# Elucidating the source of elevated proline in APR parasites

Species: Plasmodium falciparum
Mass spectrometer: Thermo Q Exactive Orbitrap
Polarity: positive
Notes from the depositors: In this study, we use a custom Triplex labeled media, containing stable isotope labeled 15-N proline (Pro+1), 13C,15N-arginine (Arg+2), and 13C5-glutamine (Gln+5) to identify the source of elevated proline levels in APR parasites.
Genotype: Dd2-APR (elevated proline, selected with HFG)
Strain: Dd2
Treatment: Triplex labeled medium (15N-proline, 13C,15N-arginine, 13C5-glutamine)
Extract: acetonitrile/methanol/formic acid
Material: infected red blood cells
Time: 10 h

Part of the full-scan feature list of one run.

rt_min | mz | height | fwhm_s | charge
1.64 | 447.384 | 2.8e6 | 5 | 1
1.64 | 463.379 | 9.7e5 | 7 | 1
1.65 | 339.290 | 3.7e6 | 4 | -
1.65 | 313.274 | 2.1e6 | 4 | -
1.65 | 383.331 | 2.1e6 | 8 | 1
1.65 | 612.557 | 1.9e6 | 3 | 1
1.65 | 639.576 | 1.2e6 | 4 | -
1.65 | 385.347 | 1.2e6 | 4 | 1
1.65 | 610.542 | 1.1e6 | 4 | 1
1.65 | 683.348 | 2.1e6 | 4 | 1
1.65 | 640.588 | 1.3e6 | 3 | 1
1.65 | 577.520 | 8.8e5 | 3 | 1
1.66 | 369.352 | 1.1e7 | 3 | 1
1.66 | 223.989 | 1.5e6 | 4 | -
1.67 | 437.194 | 1.3e6 | 4 | 1
1.68 | 462.203 | 1.3e6 | 4 | 1
1.68 | 203.092 | 8.7e5 | 5 | 1
1.71 | 119.086 | 2.7e6 | 6 | -
1.71 | 418.177 | 8.2e5 | 5 | -
1.71 | 670.612 | 1.7e6 | 4 | 1
1.71 | 267.196 | 9.1e5 | 6 | 1
1.72 | 630.619 | 9.1e6 | 3 | 1
1.72 | 648.630 | 8.7e6 | 3 | 1
1.72 | 650.645 | 2.3e6 | 3 | 1
1.72 | 646.614 | 3.9e6 | 3 | 1
1.73 | 628.604 | 4.2e6 | 3 | 1
1.73 | 432.193 | 1.8e6 | 4 | 1
1.73 | 602.588 | 1.3e6 | 3 | 1
1.73 | 620.599 | 1.2e6 | 3 | 1
1.73 | 604.604 | 1.2e6 | 3 | 1
1.73 | 622.614 | 1.1e6 | 3 | 1
1.74 | 401.342 | 5.0e6 | 2 | 1
1.74 | 178.087 | 1.2e6 | 3 | 1
1.74 | 508.209 | 1.3e6 | 3 | 1
1.75 | 641.261 | 3.5e6 | 3 | 1
1.76 | 611.251 | 1.6e6 | 4 | 1
1.76 | 566.552 | 1.2e6 | 2 | 1
1.76 | 663.243 | 9.1e5 | 3 | 1
1.76 | 655.277 | 8.5e5 | 5 | 1
1.76 | 548.541 | 8.1e5 | 2 | 1
1.76 | 119.086 | 1.8e7 | 1 | -
1.76 | 568.567 | 3.4e6 | 2 | 1
1.76 | 269.129 | 8.7e5 | 7 | 1
1.77 | 538.520 | 2.9e6 | 3 | 1
1.77 | 399.251 | 9.6e5 | 4 | -
1.77 | 520.510 | 5.1e6 | 3 | 1
1.77 | 540.537 | 1.4e6 | 3 | 1
1.77 | 518.494 | 8.7e5 | 3 | 1
1.78 | 119.086 | 3.2e7 | 1 | 1
1.78 | 281.139 | 8.2e6 | 4 | 1
1.79 | 295.118 | 2.2e6 | 4 | 1
1.79 | 414.993 | 9.0e5 | 4 | 1
1.79 | 415.212 | 1.6e8 | 4 | 1
1.79 | 432.239 | 2.6e7 | 4 | 1
1.79 | 135.081 | 7.0e6 | 4 | 1
1.79 | 437.194 | 5.5e6 | 3 | 1
1.79 | 397.201 | 2.2e6 | 4 | 1
1.79 | 107.086 | 1.6e6 | 2 | -
1.79 | 133.065 | 1.3e6 | 4 | -
1.79 | 415.439 | 8.8e5 | 2 | -
1.79 | 103.801 | 8.2e5 | 4 | -
1.80 | 460.270 | 1.0e6 | 5 | 1
1.81 | 338.342 | 6.1e6 | 4 | 1
1.81 | 387.193 | 1.8e6 | 3 | 1
1.82 | 100.076 | 1.1e7 | 15 | -
1.82 | 478.198 | 1.3e6 | 4 | 1
1.84 | 192.139 | 1.1e6 | 3 | 1
1.85 | 593.599 | 2.7e6 | 3 | 1
1.85 | 224.092 | 1.1e6 | 5 | 1
1.86 | 455.172 | 1.1e7 | 3 | 1
1.86 | 318.087 | 1.1e6 | 3 | 1
1.86 | 565.568 | 1.4e7 | 2 | 1
1.87 | 158.154 | 9.8e6 | 2 | 1
1.87 | 551.552 | 8.4e5 | 2 | 1
1.87 | 537.536 | 1.3e7 | 2 | 1
1.87 | 352.322 | 8.1e5 | 3 | 1
1.87 | 282.279 | 8.1e5 | 3 | 1
1.88 | 509.505 | 1.9e6 | 2 | 1
1.88 | 172.170 | 8.3e5 | 2 | -
1.88 | 315.134 | 3.0e6 | 3 | 1
1.88 | 375.156 | 1.0e6 | 3 | 1
1.89 | 355.064 | 1.6e7 | 2 | 1
1.89 | 255.113 | 4.2e6 | 2 | 1
1.89 | 328.322 | 1.3e6 | 3 | 1
1.89 | 123.081 | 9.0e5 | 4 | -
1.89 | 401.342 | 8.7e5 | 2 | 1
1.89 | 228.196 | 1.7e7 | 3 | 1
1.89 | 226.181 | 5.8e6 | 2 | 1
1.89 | 214.181 | 2.3e6 | 3 | 1
1.89 | 279.094 | 2.2e6 | 2 | 1
1.89 | 175.149 | 1.6e6 | 3 | 1
1.89 | 244.191 | 1.4e6 | 2 | 1
1.89 | 163.133 | 1.2e6 | 7 | -
1.89 | 109.101 | 8.8e5 | 3 | -
1.90 | 301.119 | 4.2e6 | 3 | 1
1.90 | 193.159 | 2.8e6 | 3 | 1
1.90 | 211.170 | 2.7e6 | 2 | 1
1.90 | 603.536 | 2.6e6 | 3 | 1
1.90 | 242.212 | 1.6e6 | 3 | 1
1.90 | 577.520 | 1.6e6 | 3 | 1
1.90 | 601.520 | 1.4e6 | 3 | 1
1.90 | 198.077 | 1.4e6 | 3 | 1
1.90 | 385.347 | 1.1e6 | 3 | 1
1.90 | 655.317 | 1.0e6 | 3 | 1
1.90 | 361.140 | 9.6e5 | 3 | 1
1.90 | 256.227 | 9.6e5 | 2 | 1
1.90 | 575.504 | 8.2e5 | 3 | 1
1.90 | 728.171 | 1.8e6 | 4 | -
1.90 | 313.274 | 9.6e5 | 3 | 1
1.91 | 118.065 | 3.5e6 | 6 | -
1.91 | 369.352 | 8.4e5 | 5 | 1
1.92 | 100.076 | 1.1e7 | 4 | -
1.92 | 214.090 | 3.6e7 | 6 | 1
1.92 | 158.027 | 1.0e7 | 6 | 1
1.93 | 141.001 | 3.9e6 | 6 | 1
1.94 | 140.107 | 1.2e6 | 13 | -
1.94 | 100.076 | 1.1e7 | 2 | -
1.96 | 100.076 | 1.1e7 | 4 | -
2.04 | 100.076 | 1.1e7 | 1 | -
2.09 | 100.076 | 1.1e7 | 5 | -
2.15 | 100.076 | 1.0e7 | 3 | -
2.21 | 272.222 | 1.6e6 | 7 | 1
2.26 | 301.119 | 2.4e6 | 5 | 1
2.27 | 228.196 | 1.2e7 | 2 | 1
2.27 | 193.159 | 1.9e6 | 2 | 1
2.27 | 211.170 | 1.8e6 | 2 | 1
2.27 | 175.148 | 9.9e5 | 2 | 1
2.28 | 214.181 | 2.0e6 | 2 | 1
2.28 | 226.181 | 3.4e6 | 2 | 1
2.28 | 244.191 | 8.6e5 | 2 | 1
2.29 | 100.076 | 1.0e7 | 6 | -
2.32 | 100.076 | 1.0e7 | 5 | -
2.35 | 118.065 | 8.6e5 | 2 | -
2.38 | 651.146 | 2.4e6 | 3 | -
2.43 | 100.076 | 9.4e6 | 1 | 1
2.52 | 100.076 | 1.0e7 | 15 | -
2.52 | 118.065 | 8.7e5 | 2 | -
2.73 | 674.136 | 8.6e5 | 6 | -
2.73 | 118.065 | 8.5e5 | 2 | -
2.76 | 74.352 | 1.1e6 | 3 | -
2.83 | 619.186 | 1.7e6 | 20 | -
2.84 | 614.182 | 9.0e6 | 20 | -
2.84 | 667.184 | 2.0e6 | 21 | 1
2.84 | 658.207 | 8.6e5 | 17 | -
2.85 | 616.177 | 1.4e8 | 20 | 1
2.85 | 669.180 | 3.2e7 | 22 | -
2.85 | 671.178 | 1.1e7 | 22 | -
2.85 | 615.186 | 3.4e6 | 20 | -
2.85 | 655.157 | 1.7e6 | 21 | 1
2.85 | 74.352 | 1.4e6 | 5 | -
2.85 | 673.183 | 9.3e5 | 22 | -
2.86 | 652.154 | 1.5e7 | 22 | 1
2.86 | 651.145 | 3.6e6 | 17 | -
2.87 | 657.204 | 2.1e6 | 16 | -
2.87 | 618.183 | 1.2e7 | 20 | -
2.90 | 100.076 | 9.5e6 | 9 | -
2.91 | 670.183 | 1.3e7 | 22 | -
2.91 | 654.154 | 4.3e6 | 22 | -
2.91 | 672.181 | 4.1e6 | 22 | -
2.91 | 684.144 | 2.2e6 | 15 | 1
2.91 | 665.170 | 1.7e6 | 17 | 1
2.91 | 701.142 | 9.4e5 | 16 | -
2.94 | 81.045 | 1.9e6 | 2 | -
2.94 | 118.065 | 1.2e6 | 14 | -
2.94 | 123.079 | 8.4e5 | 1 | -
2.96 | 700.139 | 2.2e6 | 17 | -
2.96 | 611.251 | 1.4e6 | 19 | 1
2.96 | 648.167 | 9.9e5 | 20 | -
2.96 | 654.130 | 8.9e5 | 15 | -
2.99 | 100.076 | 9.6e6 | 3 | -
3.01 | 669.153 | 1.3e6 | 20 | -
3.01 | 100.076 | 9.6e6 | 1 | -
3.02 | 668.148 | 5.2e6 | 28 | -
3.02 | 74.352 | 1.0e6 | 6 | -
3.03 | 666.133 | 2.9e6 | 16 | -
3.03 | 670.145 | 1.5e6 | 22 | 1
3.05 | 631.164 | 3.2e6 | 19 | -
3.05 | 685.175 | 1.5e6 | 12 | 1
3.05 | 632.171 | 7.8e6 | 30 | 1
3.05 | 667.141 | 7.7e6 | 18 | -
3.09 | 100.076 | 9.9e6 | 5 | -
3.12 | 669.138 | 2.1e6 | 15 | -
3.19 | 100.076 | 1.0e7 | 3 | -
3.23 | 118.066 | 8.3e5 | 2 | -
3.26 | 347.124 | 8.9e5 | 13 | 1
3.28 | 355.064 | 1.1e6 | 17 | -
3.37 | 124.087 | 1.6e6 | 3 | -
3.41 | 124.087 | 2.1e6 | 2 | -
3.55 | 100.076 | 1.0e7 | 5 | -
3.61 | 100.076 | 9.5e6 | 1 | -
3.61 | 124.087 | 8.0e6 | 63 | -
3.62 | 678.178 | 2.1e6 | 11 | 1
3.66 | 172.957 | 1.3e6 | 2 | -
3.66 | 123.055 | 8.9e5 | 13 | 1
3.70 | 118.066 | 9.0e5 | 1 | -
3.75 | 100.076 | 1.0e7 | 5 | -
3.77 | 651.147 | 1.2e6 | 1 | -
3.83 | 664.199 | 3.7e6 | 10 | -
3.85 | 665.202 | 1.5e6 | 10 | 1
3.89 | 619.160 | 1.2e6 | 12 | -
3.91 | 121.040 | 1.7e6 | 11 | -
3.91 | 139.050 | 8.5e5 | 11 | -
3.91 | 618.157 | 3.0e6 | 12 | -
3.91 | 654.133 | 1.9e6 | 12 | -
3.95 | 664.162 | 1.6e6 | 11 | -
4.01 | 100.076 | 9.5e6 | 1 | -
4.07 | 100.076 | 1.0e7 | 1 | -
4.08 | 110.020 | 9.1e5 | 4 | -
4.11 | 650.183 | 1.9e6 | 6 | -
4.15 | 130.159 | 1.5e6 | 6 | -
4.19 | 338.051 | 9.8e5 | 62 | -
4.20 | 110.020 | 3.1e6 | 2 | -
4.20 | 98.512 | 1.7e6 | 2 | -
4.20 | 172.957 | 1.1e6 | 2 | -
4.20 | 154.990 | 8.3e5 | 1 | -
4.22 | 100.076 | 1.1e7 | 3 | -
4.25 | 110.020 | 1.6e6 | 1 | -
4.25 | 98.512 | 9.3e5 | 1 | -
4.27 | 110.020 | 2.0e6 | 1 | -
4.27 | 98.512 | 1.3e6 | 1 | -
4.28 | 100.076 | 1.1e7 | 7 | -
4.32 | 139.050 | 1.4e6 | 2 | -
4.37 | 110.020 | 1.7e6 | 1 | -
4.37 | 98.512 | 9.8e5 | 1 | -
4.38 | 139.050 | 3.1e6 | 4 | -
4.40 | 139.050 | 3.0e6 | 2 | 1
4.41 | 110.020 | 1.2e6 | 1 | -
4.41 | 98.512 | 8.1e5 | 1 | -
4.43 | 110.020 | 1.2e6 | 1 | -
4.44 | 77.038 | 8.1e5 | 2 | -
4.47 | 110.020 | 1.3e6 | 1 | -
4.47 | 98.512 | 8.6e5 | 1 | -
4.49 | 603.536 | 1.6e6 | 6 | 1
4.49 | 100.076 | 1.1e7 | 3 | -
4.50 | 100.076 | 1.1e7 | 2 | -
4.51 | 577.520 | 1.1e6 | 5 | 1
4.53 | 110.020 | 1.1e6 | 1 | -
4.55 | 110.020 | 1.1e6 | 2 | -
4.57 | 368.426 | 1.1e6 | 10 | 1
4.58 | 186.222 | 3.1e6 | 9 | 1
4.60 | 124.087 | 3.1e6 | 2 | -
4.61 | 110.020 | 2.0e6 | 2 | -
4.61 | 172.957 | 8.8e5 | 2 | -
4.61 | 168.066 | 8.3e5 | 9 | -
4.61 | 140.107 | 1.5e6 | 48 | -
4.61 | 98.512 | 1.3e6 | 2 | -
4.63 | 124.087 | 2.9e6 | 5 | -
4.63 | 150.055 | 1.5e6 | 10 | 1
4.64 | 130.159 | 9.0e6 | 11 | 1
4.65 | 134.045 | 2.5e7 | 7 | 1
4.65 | 177.051 | 7.7e6 | 7 | 1
4.65 | 159.040 | 3.4e6 | 7 | 1
4.65 | 88.039 | 2.9e6 | 6 | -
4.65 | 116.034 | 2.1e6 | 3 | -
4.65 | 131.045 | 9.6e5 | 8 | -
4.68 | 98.512 | 9.3e5 | 1 | -
4.71 | 100.076 | 1.1e7 | 2 | -
4.71 | 116.034 | 1.2e6 | 2 | -
4.72 | 137.003 | 9.2e5 | 2 | -
4.73 | 625.520 | 2.5e6 | 4 | 1
4.74 | 601.520 | 8.7e6 | 3 | 1
4.74 | 339.290 | 1.8e6 | 3 | 1
4.74 | 653.551 | 9.7e5 | 9 | 1
4.74 | 137.064 | 9.3e5 | 3 | -
4.74 | 577.520 | 2.2e7 | 3 | 1
4.74 | 603.535 | 2.2e7 | 3 | 1
4.74 | 605.551 | 1.4e7 | 4 | 1
4.74 | 575.504 | 6.4e6 | 4 | 1
4.74 | 599.504 | 3.1e6 | 3 | 1
4.74 | 627.536 | 2.5e6 | 3 | 1
4.74 | 591.536 | 1.3e6 | 3 | 1
4.74 | 573.489 | 1.1e6 | 3 | 1
4.75 | 629.551 | 1.0e6 | 3 | 1
4.76 | 138.043 | 2.1e6 | 3 | -
4.76 | 116.034 | 8.3e5 | 5 | -
4.77 | 137.046 | 1.7e8 | 6 | 1
4.78 | 77.038 | 8.2e5 | 2 | -
4.79 | 137.041 | 1.1e6 | 5 | -
4.79 | 137.087 | 9.6e5 | 5 | -
4.80 | 138.043 | 2.2e6 | 2 | -
4.80 | 100.076 | 1.2e7 | 8 | -
4.80 | 124.087 | 2.7e6 | 6 | -
4.80 | 632.172 | 1.3e6 | 9 | -
4.80 | 137.005 | 1.3e6 | 5 | -
4.81 | 616.177 | 3.4e7 | 7 | 1
4.81 | 669.181 | 6.4e6 | 5 | 1
4.81 | 652.154 | 2.9e6 | 5 | 1
4.81 | 614.182 | 2.2e6 | 7 | 1
4.84 | 674.136 | 1.2e6 | 5 | 1
4.84 | 651.146 | 2.5e6 | 1 | -
4.84 | 666.133 | 8.2e5 | 1 | -
4.85 | 83.060 | 1.1e6 | 51 | -
4.87 | 110.020 | 1.7e6 | 5 | -
4.87 | 98.512 | 9.8e5 | 6 | -
4.87 | 77.038 | 1.0e6 | 7 | 1
4.87 | 159.031 | 9.5e5 | 60 | -
4.89 | 605.551 | 7.9e6 | 5 | 1
4.89 | 603.536 | 4.6e6 | 5 | 1
4.89 | 100.076 | 1.2e7 | 3 | 1
4.89 | 141.001 | 5.2e6 | 104 | -
4.89 | 601.520 | 1.1e6 | 5 | 1
4.90 | 77.038 | 9.0e5 | 1 | -
4.91 | 577.520 | 2.5e6 | 5 | 1
4.91 | 216.086 | 2.2e6 | 106 | -
4.94 | 77.038 | 9.9e5 | 2 | -
4.95 | 118.065 | 4.2e6 | 101 | 1
4.97 | 100.076 | 1.2e7 | 7 | -
4.98 | 77.038 | 1.0e6 | 3 | -
4.98 | 214.090 | 4.8e7 | 108 | 1
4.98 | 158.027 | 1.4e7 | 106 | -
4.99 | 124.087 | 2.2e6 | 1 | -
5.01 | 77.038 | 9.9e5 | 3 | 1
5.05 | 124.087 | 2.1e6 | 3 | -
5.06 | 77.038 | 9.3e5 | 1 | -
5.07 | 182.986 | 4.3e6 | 2 | 1
5.07 | 110.020 | 3.3e6 | 1 | -
5.07 | 141.959 | 2.2e6 | 2 | 1
5.07 | 144.982 | 2.1e6 | 2 | 1
5.07 | 98.512 | 1.9e6 | 1 | -
5.07 | 172.957 | 1.3e6 | 2 | 1
5.07 | 138.996 | 1.1e6 | 1 | 1
5.07 | 113.964 | 1.1e6 | 2 | -
5.07 | 159.969 | 1.1e6 | 2 | -
5.08 | 124.087 | 1.9e6 | 4 | -
5.08 | 154.990 | 9.4e5 | 2 | -
5.08 | 77.038 | 9.1e5 | 2 | -
5.14 | 77.038 | 9.4e5 | 4 | -
5.16 | 124.087 | 1.9e6 | 3 | -
5.18 | 110.020 | 1.5e6 | 4 | -
5.18 | 98.512 | 1.2e6 | 3 | -
5.18 | 77.038 | 8.7e5 | 6 | -
5.21 | 124.087 | 1.9e6 | 2 | -
5.23 | 110.020 | 1.3e6 | 1 | -
5.27 | 100.076 | 1.3e7 | 9 | 1
5.29 | 124.087 | 1.8e6 | 3 | -
5.29 | 83.060 | 8.7e5 | 47 | -
5.31 | 174.039 | 4.3e6 | 7 | 1
5.32 | 244.080 | 9.5e5 | 22 | -
5.32 | 77.038 | 8.4e5 | 7 | -
5.34 | 100.076 | 1.2e7 | 2 | -
5.35 | 152.057 | 1.0e7 | 5 | -
5.35 | 752.560 | 6.3e6 | 4 | 1
5.35 | 750.544 | 2.4e6 | 5 | 1
5.35 | 778.575 | 8.9e5 | 3 | 1
5.36 | 748.528 | 8.2e5 | 3 | 1
5.38 | 724.528 | 3.0e6 | 4 | 1
5.39 | 769.558 | 1.5e6 | 5 | -
5.41 | 768.554 | 3.5e6 | 5 | -
5.41 | 766.539 | 3.5e6 | 5 | 1
5.41 | 124.087 | 1.5e6 | 3 | -
5.41 | 764.524 | 1.3e6 | 4 | 1
5.42 | 110.020 | 1.1e6 | 5 | -
5.42 | 98.512 | 8.5e5 | 3 | -
5.43 | 740.523 | 5.4e6 | 5 | 1
5.43 | 738.508 | 2.1e6 | 4 | 1
5.46 | 744.554 | 6.8e6 | 5 | 1
5.46 | 746.570 | 6.0e6 | 5 | 1
5.47 | 742.539 | 4.0e6 | 5 | 1
5.48 | 124.087 | 1.2e6 | 2 | -
5.49 | 360.363 | 8.6e6 | 5 | 1
5.49 | 577.520 | 1.2e6 | 5 | -
5.50 | 79.836 | 8.1e5 | 5 | -
5.50 | 718.539 | 1.9e7 | 6 | 1
5.51 | 100.076 | 1.2e7 | 4 | -
5.51 | 716.523 | 9.1e6 | 5 | 1
5.51 | 714.508 | 2.3e6 | 6 | -
5.52 | 715.511 | 9.3e5 | 5 | -
5.53 | 332.332 | 6.2e7 | 5 | 1
5.54 | 690.508 | 1.0e6 | 6 | 1
5.59 | 304.300 | 2.9e7 | 5 | 1
5.62 | 186.222 | 9.0e5 | 9 | -
5.64 | 300.290 | 9.6e5 | 5 | 1
5.69 | 228.269 | 9.7e5 | 5 | -
5.70 | 100.076 | 1.2e7 | 1 | -
5.73 | 124.087 | 1.4e6 | 2 | -
5.73 | 242.284 | 1.3e6 | 5 | 1
5.74 | 302.306 | 9.3e5 | 5 | 1
5.77 | 124.087 | 1.3e6 | 3 | -
5.79 | 112.051 | 4.4e6 | 5 | 1
5.79 | 266.075 | 2.0e6 | 5 | 1
5.79 | 124.087 | 1.2e6 | 3 | -
5.80 | 244.093 | 1.2e6 | 5 | 1
5.81 | 214.253 | 2.2e6 | 5 | 1
5.81 | 284.331 | 8.3e5 | 5 | 1
5.82 | 230.248 | 1.0e6 | 6 | -
5.83 | 231.171 | 1.8e6 | 6 | 1
5.84 | 182.986 | 4.1e6 | 2 | 1
5.84 | 144.982 | 3.4e6 | 12 | 1
5.84 | 141.959 | 2.2e6 | 1 | 1
5.84 | 110.020 | 1.8e6 | 1 | -
5.84 | 98.512 | 1.2e6 | 1 | -
5.84 | 159.969 | 1.1e6 | 1 | 1
5.87 | 100.076 | 1.3e7 | 3 | -
5.87 | 217.155 | 2.3e6 | 6 | 1
5.88 | 100.076 | 1.2e7 | 1 | -
5.89 | 277.090 | 1.9e6 | 6 | 1
5.93 | 130.159 | 2.4e7 | 6 | 1
5.93 | 124.087 | 1.2e6 | 3 | -
5.95 | 203.139 | 1.4e7 | 6 | 1
5.98 | 182.986 | 2.5e6 | 4 | 1
